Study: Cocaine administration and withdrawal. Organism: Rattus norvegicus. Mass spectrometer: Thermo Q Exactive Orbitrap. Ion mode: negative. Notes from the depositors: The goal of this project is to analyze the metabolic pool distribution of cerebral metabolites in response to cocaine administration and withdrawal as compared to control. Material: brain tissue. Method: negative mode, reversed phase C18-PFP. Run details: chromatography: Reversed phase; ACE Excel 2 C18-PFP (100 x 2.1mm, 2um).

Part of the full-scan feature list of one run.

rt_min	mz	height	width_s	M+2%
3.41	633.4	1.5e4	4	-
3.41	931.8	8.0e3	2	-
3.41	322.2	7.8e3	3	-
3.41	935.6	2.7e4	5	-
3.41	967.2	1.3e4	2	-
3.41	605.0	1.3e4	4	26
3.41	946.3	1.0e4	4	-
3.41	488.2	9.5e3	2	-
3.41	957.2	7.7e3	3	-
3.42	815.1	1.2e4	2	-
3.43	818.4	8.0e3	3	-
3.44	752.4	2.3e4	3	13
3.44	281.2	1.0e4	3	-
3.44	783.2	9.8e3	3	-
3.44	818.9	9.6e3	3	-
3.44	201.1	6.0e3	3	-
3.45	774.2	3.8e4	4	-
3.45	324.3	1.3e4	2	-
3.45	829.0	6.3e3	3	-
3.46	952.2	3.4e4	3	-
3.46	925.8	2.8e4	3	-
3.46	774.0	2.6e4	4	-
3.46	990.1	1.4e4	3	-
3.46	619.0	1.4e4	2	-
3.46	925.0	1.3e4	4	-
3.46	634.5	1.1e4	3	-
3.46	993.6	7.5e3	5	-
3.46	906.6	7.1e3	4	-
3.46	750.0	6.9e3	2	-
3.46	894.1	1.5e4	3	-
3.46	381.2	1.3e4	3	-
3.46	994.0	1.2e4	4	-
3.46	917.8	7.8e3	3	-
3.46	635.3	7.8e3	3	-
3.46	966.5	7.0e3	3	-
3.46	810.1	5.6e3	3	-
3.47	906.2	3.2e4	3	-
3.47	659.7	3.0e4	2	-
3.47	979.1	1.4e4	3	-
3.47	861.6	1.3e4	2	-
3.47	947.7	1.3e4	3	-
3.47	989.7	1.3e4	3	-
3.47	792.6	9.8e3	4	-
3.47	978.3	7.6e3	3	-
3.47	923.9	6.0e3	4	-
3.48	129.0	8.5e3	2	-
3.48	831.5	6.0e3	3	-
3.49	792.0	1.5e4	2	-
3.49	386.3	1.4e4	2	-
3.49	594.0	8.4e3	3	-
3.50	970.0	6.0e3	2	-
3.50	651.4	5.9e3	2	-
3.50	727.4	7.9e3	3	-
3.50	820.9	7.2e3	3	-
3.50	239.0	6.9e3	4	-
3.51	759.3	1.8e4	2	-
3.51	798.8	1.2e4	2	-
3.51	195.1	9.5e3	3	-
3.51	328.3	7.1e3	2	-
3.51	323.2	6.7e3	3	-
3.52	372.2	6.7e3	2	-
3.52	758.2	6.2e3	4	-
3.53	849.6	3.3e4	2	-
3.54	679.6	1.7e4	2	-
3.54	207.1	1.4e4	2	-
3.54	872.8	1.4e4	4	-
3.54	415.3	1.0e4	2	-
3.55	708.6	2.1e4	5	-
3.55	375.2	1.3e4	2	-
3.55	719.0	1.0e4	1	-
3.55	431.3	7.1e3	2	-
3.55	709.2	5.7e3	4	-
3.56	360.0	8.9e3	2	-
3.56	900.6	8.6e3	2	-
3.57	903.2	6.4e3	3	-
3.58	997.4	2.0e4	3	-
3.59	755.7	1.5e4	2	-
3.59	892.0	8.7e3	2	-
3.60	375.1	8.2e3	2	-
3.62	527.1	2.3e4	2	9
3.62	487.4	2.1e4	2	-
3.62	857.6	1.2e4	2	-
3.62	473.4	1.0e4	2	-
3.62	489.4	7.7e3	2	-
3.62	457.3	7.5e3	3	-
3.62	730.8	5.8e3	3	-
3.63	816.7	1.4e4	4	-
3.63	864.9	9.0e3	2	-
3.63	968.5	6.3e3	3	-
3.64	899.8	6.3e3	4	-
3.64	794.8	8.4e3	2	-
3.64	777.4	8.1e3	2	-
3.65	816.3	1.2e4	1	-
3.65	806.1	1.0e4	2	-
3.65	329.3	5.9e3	2	-
3.66	662.8	7.8e3	4	-
3.67	410.3	3.2e4	3	-
3.67	828.4	3.1e4	2	7
3.67	271.0	1.5e4	3	-
3.67	227.1	7.0e3	4	-
3.67	336.3	6.7e3	2	-
3.67	662.5	6.4e3	2	-
3.67	243.2	6.4e3	4	-
3.67	356.3	6.3e3	2	-
3.68	984.8	9.2e3	3	-
3.68	271.2	8.1e3	4	-
3.69	915.7	3.0e4	3	18
3.69	856.8	2.5e4	4	-
3.69	903.5	1.9e4	3	19
3.69	956.4	9.3e3	2	-
3.69	995.4	6.0e3	4	-
3.69	221.1	5.7e3	4	-
3.69	197.1	1.3e4	3	-
3.69	428.3	7.9e3	6	-
3.69	938.0	6.6e3	3	-
3.70	405.2	1.5e4	3	-
3.70	944.8	1.2e4	4	-
3.70	955.7	6.6e3	3	-
3.71	926.3	2.2e4	3	18
3.71	581.2	2.1e4	2	-
3.71	143.1	1.8e4	7	-
3.71	694.4	1.6e4	3	-
3.71	969.8	1.5e4	2	-
3.72	969.2	2.0e4	3	-
3.72	853.1	9.2e3	3	-
3.72	682.3	6.3e3	3	-
3.73	778.0	3.3e4	4	-
3.73	621.9	1.4e4	2	-
3.73	745.1	1.4e4	2	-
3.73	881.3	1.0e4	3	-
3.73	358.2	5.8e3	3	-
3.74	777.5	3.6e4	3	-
3.74	994.0	1.1e4	4	-
3.74	806.1	3.9e4	2	-
3.74	879.2	1.0e4	2	-
3.74	283.3	7.1e3	4	-
3.75	906.0	6.6e3	2	-
3.75	362.1	6.2e3	3	-
3.76	997.8	3.4e4	4	-
3.76	755.3	2.6e4	2	-
3.76	751.5	1.6e4	2	-
3.76	601.2	9.0e3	3	-
3.76	905.2	6.7e3	3	-
3.78	802.1	3.4e4	2	-
3.78	241.1	2.2e4	2	-
3.79	802.6	2.1e4	2	-
3.79	872.9	9.1e3	2	-
3.79	641.6	7.5e3	4	-
3.79	642.0	9.2e3	3	-
3.79	198.2	9.2e3	2	-
3.80	830.8	1.7e4	2	-
3.80	974.3	8.0e3	3	-
3.81	969.2	1.0e4	3	-
3.81	491.8	9.6e3	2	-
3.81	779.9	9.2e3	3	-
3.82	820.5	3.8e4	2	-
3.82	820.0	3.6e4	3	-
3.82	869.5	2.5e4	3	-
3.82	765.0	5.7e3	3	-
3.83	228.3	8.6e3	2	-
3.83	771.0	7.7e3	3	-
3.83	657.4	9.2e3	2	-
3.83	439.3	6.7e3	4	-
3.84	888.6	3.5e4	4	-
3.84	532.5	2.8e4	2	-
3.84	665.3	1.3e4	5	-
3.85	281.2	1.4e4	2	-
3.85	601.4	1.1e4	2	-
3.86	987.8	2.6e4	2	-
3.86	698.1	1.3e4	3	-
3.86	708.3	1.1e4	2	-
3.86	748.8	1.1e4	6	-
3.86	494.2	8.7e3	2	-
3.86	250.3	6.6e3	3	-
3.87	364.2	1.6e4	2	-
3.87	998.8	1.5e4	2	-
3.87	249.1	7.5e3	4	-
3.87	944.8	6.9e3	3	-
3.88	749.1	2.2e4	3	-
3.88	598.9	1.5e4	2	-
3.88	745.0	1.1e4	3	-
3.88	317.2	9.3e3	2	13
3.88	363.2	7.6e3	2	-
3.88	860.2	6.5e3	2	-
3.88	688.2	5.6e3	4	-
3.88	346.2	1.9e4	2	-
3.88	570.3	6.6e3	3	23
3.89	477.3	3.3e4	2	-
3.89	430.4	1.0e4	3	-
3.89	808.8	8.7e3	2	-
3.89	499.3	5.8e3	3	-
3.90	636.3	7.6e3	2	-
3.91	886.1	6.4e3	3	-
3.92	250.7	2.2e4	2	-
3.92	350.3	5.9e3	3	-
3.92	864.5	2.1e4	3	-
3.92	373.2	1.2e4	2	-
3.92	518.2	1.1e4	2	-
3.92	592.7	7.5e3	3	-
3.93	586.2	1.2e4	2	-
